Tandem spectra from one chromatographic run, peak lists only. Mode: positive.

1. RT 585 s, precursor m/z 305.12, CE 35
296.18:22 287.84:16 287.05:76 249.27:10 217.38:7 214.82:11 212.26:13 207.14:13 203.02:16 196.98:15 185.12:100 145.14:10 143.20:77 130.27:21

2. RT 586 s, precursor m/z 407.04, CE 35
389.03:100 371.04:17 345.05:3 308.09:2 301.11:11 245.02:9 227.08:2 215.02:99 184.99:3

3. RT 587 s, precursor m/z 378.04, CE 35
309.98:100

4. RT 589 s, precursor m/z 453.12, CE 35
435.10:100 417.13:20 391.08:3 349.12:2 347.04:3 278.89:3 261.16:28

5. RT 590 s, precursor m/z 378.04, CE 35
309.99:100

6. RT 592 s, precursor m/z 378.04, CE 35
309.93:100

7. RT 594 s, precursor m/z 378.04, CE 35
309.96:100

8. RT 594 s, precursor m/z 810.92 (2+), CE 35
1222.56:7 1221.61:10 1165.57:15 1164.55:25 1066.52:7 1065.48:11 793.48:11 788.08:28 737.01:66 736.36:100 722.61:20 680.46:39 679.81:44 666.08:19

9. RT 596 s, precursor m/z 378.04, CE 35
309.99:100

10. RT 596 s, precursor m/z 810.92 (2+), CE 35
1221.56:7 1165.56:9 1164.51:16 1065.46:7 801.63:5 793.16:7 788.07:16 737.44:7 736.59:100 723.04:8 722.40:8 680.45:24 679.81:29 666.04:14

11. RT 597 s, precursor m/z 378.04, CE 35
309.95:100

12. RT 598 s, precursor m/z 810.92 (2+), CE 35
1221.55:7 1165.59:9 1164.50:18 1065.44:8 793.17:5 788.05:18 737.47:9 736.58:100 727.73:6 722.63:14 680.51:23 679.87:33 666.71:5 665.90:11

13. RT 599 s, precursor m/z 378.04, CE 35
309.96:100

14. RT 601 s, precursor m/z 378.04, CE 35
309.98:100

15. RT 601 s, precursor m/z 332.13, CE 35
314.13:100 170.12:8 152.08:8 108.14:2

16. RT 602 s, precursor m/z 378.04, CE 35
309.99:100

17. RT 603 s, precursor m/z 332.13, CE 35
314.11:100 170.07:8 152.10:8 136.17:2 108.15:3

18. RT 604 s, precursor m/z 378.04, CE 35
309.96:100

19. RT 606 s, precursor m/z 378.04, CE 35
309.96:100

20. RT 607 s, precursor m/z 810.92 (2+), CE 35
1222.61:5 1221.53:7 1165.58:9 1164.52:20 1065.53:7 793.20:9 788.07:18 737.45:8 736.58:100 722.64:12 680.44:29 679.80:30 666.50:9 665.82:8

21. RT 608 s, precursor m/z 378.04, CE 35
309.99:100

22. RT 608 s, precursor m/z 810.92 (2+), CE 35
1222.57:4 1221.52:7 1165.56:8 1164.55:16 1065.49:7 994.40:4 793.64:8 788.12:18 736.64:100 728.02:4 722.63:12 680.50:20 679.88:32 666.08:13

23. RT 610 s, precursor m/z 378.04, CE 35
309.96:100

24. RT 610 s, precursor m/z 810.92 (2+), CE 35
1222.56:5 1221.57:7 1165.57:9 1164.53:18 1065.41:7 793.23:8 788.06:17 737.42:10 736.59:100 727.71:6 722.68:12 681.00:5 680.04:56 666.02:13

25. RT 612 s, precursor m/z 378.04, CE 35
309.96:100

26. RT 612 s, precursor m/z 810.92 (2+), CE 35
1221.54:7 1165.55:9 1164.55:17 1065.45:8 793.64:8 788.51:8 787.90:12 737.42:10 736.57:100 727.70:5 722.63:15 680.07:54 666.63:7 665.87:10

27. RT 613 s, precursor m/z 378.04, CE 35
309.98:100

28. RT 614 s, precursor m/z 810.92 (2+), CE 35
1221.55:8 1165.56:9 1164.55:17 1065.50:7 793.63:6 788.15:18 736.63:100 727.73:5 723.02:7 722.39:7 680.53:22 679.86:32 666.47:6 665.85:9

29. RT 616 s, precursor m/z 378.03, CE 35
309.97:100

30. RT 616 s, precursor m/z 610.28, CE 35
592.22:3 578.26:9 577.27:23 449.22:25 448.22:99 437.19:3 436.16:14 398.28:22 397.26:100 368.21:11 366.34:4 365.26:12 236.19:7 195.10:15

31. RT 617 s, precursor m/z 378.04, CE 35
309.96:100

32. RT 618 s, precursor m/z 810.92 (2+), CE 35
1221.56:8 1165.53:9 1164.50:18 1065.47:8 801.67:5 793.61:8 788.15:19 737.47:8 736.57:100 728.07:4 722.60:12 680.51:22 679.86:33 666.09:14

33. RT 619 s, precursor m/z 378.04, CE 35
309.98:100

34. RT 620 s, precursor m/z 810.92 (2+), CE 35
1221.52:10 1165.56:14 1164.54:27 1065.46:11 793.14:9 788.60:13 787.92:19 736.98:67 736.37:100 723.02:11 722.38:11 680.45:41 679.83:45 666.10:23

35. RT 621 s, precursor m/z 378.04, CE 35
309.98:100

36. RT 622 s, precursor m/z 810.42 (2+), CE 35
1222.64:8 1221.56:11 1165.57:16 1164.53:27 1065.47:11 793.96:9 793.15:13 788.12:30 737.04:72 736.37:100 722.58:22 680.49:31 679.85:52 666.13:26

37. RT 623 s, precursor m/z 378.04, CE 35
309.95:100

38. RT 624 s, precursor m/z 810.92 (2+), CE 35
1222.58:9 1221.55:12 1165.56:17 1164.52:30 1065.50:13 793.55:14 788.11:30 737.01:72 736.35:100 723.08:11 722.38:12 680.49:37 679.83:55 666.09:24

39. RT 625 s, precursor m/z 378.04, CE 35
310.00:100

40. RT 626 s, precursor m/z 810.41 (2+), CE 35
1221.57:7 1165.62:11 1164.52:18 1065.51:8 793.16:10 788.13:18 737.41:8 736.56:100 727.73:5 723.08:7 722.43:9 681.03:5 680.07:54 666.05:14

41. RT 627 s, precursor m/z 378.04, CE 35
309.98:100

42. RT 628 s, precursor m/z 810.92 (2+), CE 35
1222.60:8 1221.54:11 1165.57:15 1164.52:28 1065.47:10 994.46:6 793.17:12 788.16:28 737.01:74 736.38:100 727.82:8 722.69:23 680.04:91 666.11:21

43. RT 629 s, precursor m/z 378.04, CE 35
309.99:100

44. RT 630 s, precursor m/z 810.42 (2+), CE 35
1222.60:5 1221.55:10 1165.54:11 1164.55:18 1065.49:8 793.23:9 788.15:19 737.47:9 736.58:100 728.03:5 722.59:17 680.07:56 666.57:9 665.85:8

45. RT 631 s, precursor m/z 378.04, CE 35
309.96:100

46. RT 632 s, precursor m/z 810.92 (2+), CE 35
1222.65:8 1221.58:11 1165.53:15 1164.51:29 1065.50:15 994.45:7 793.27:11 788.09:29 737.00:63 736.39:100 727.77:7 722.66:23 680.08:84 666.08:21

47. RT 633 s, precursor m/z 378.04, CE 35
309.97:100

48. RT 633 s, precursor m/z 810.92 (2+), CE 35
1221.55:6 1165.53:10 1164.52:16 1065.44:8 793.47:9 788.50:8 787.89:11 737.45:7 736.59:100 722.62:13 680.50:24 679.86:33 666.46:8 665.81:8

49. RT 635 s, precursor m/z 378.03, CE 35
309.97:100

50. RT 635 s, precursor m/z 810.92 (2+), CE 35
1221.56:12 1165.54:17 1164.53:28 1065.47:12 793.61:15 788.53:16 787.93:16 737.00:76 736.36:100 727.70:8 723.06:12 722.36:12 680.07:89 666.06:25

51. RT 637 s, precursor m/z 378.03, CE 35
309.96:100

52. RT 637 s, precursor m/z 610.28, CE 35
592.25:4 578.26:12 577.24:23 449.22:33 448.22:100 437.17:4 436.12:15 398.25:35 397.24:96 368.18:12 366.28:6 365.30:13 236.19:8 195.07:16

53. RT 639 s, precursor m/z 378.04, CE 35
309.98:100

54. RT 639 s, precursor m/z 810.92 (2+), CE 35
1222.57:4 1221.56:6 1165.53:8 1164.52:16 1065.50:7 793.23:8 788.54:9 787.86:11 737.46:7 736.59:100 722.63:12 680.51:20 679.89:34 666.10:14

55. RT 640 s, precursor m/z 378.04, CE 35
309.96:100

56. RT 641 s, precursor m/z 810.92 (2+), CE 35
1221.58:7 1165.58:10 1164.50:16 1065.49:8 793.23:9 788.54:9 787.87:10 737.47:8 736.58:100 728.09:4 722.66:14 680.46:28 679.83:31 666.10:15

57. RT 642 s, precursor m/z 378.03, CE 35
309.98:100

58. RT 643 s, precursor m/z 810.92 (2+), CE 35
1222.60:8 1221.53:11 1165.62:17 1164.55:26 1065.47:13 793.62:14 788.08:27 737.02:76 736.37:100 727.67:9 722.63:25 680.51:35 679.88:58 666.03:20

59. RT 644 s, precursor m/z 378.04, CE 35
309.97:100

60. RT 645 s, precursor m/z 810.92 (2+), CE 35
1221.59:7 1165.57:8 1164.51:18 1065.46:8 793.63:8 788.52:9 787.90:11 737.47:6 736.59:100 727.72:5 722.66:15 680.06:50 666.59:5 665.96:9

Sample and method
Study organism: Eucommia ulmoides
Acquired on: LTQ-FT (Thermo Fisher Scientific)
Sample: isolate: KDRI2022_SE33_EU0001; tissue: leaf; organism: Eucommia ulmoides
Study: Eucommia ulmoides leaf metabolite analysis
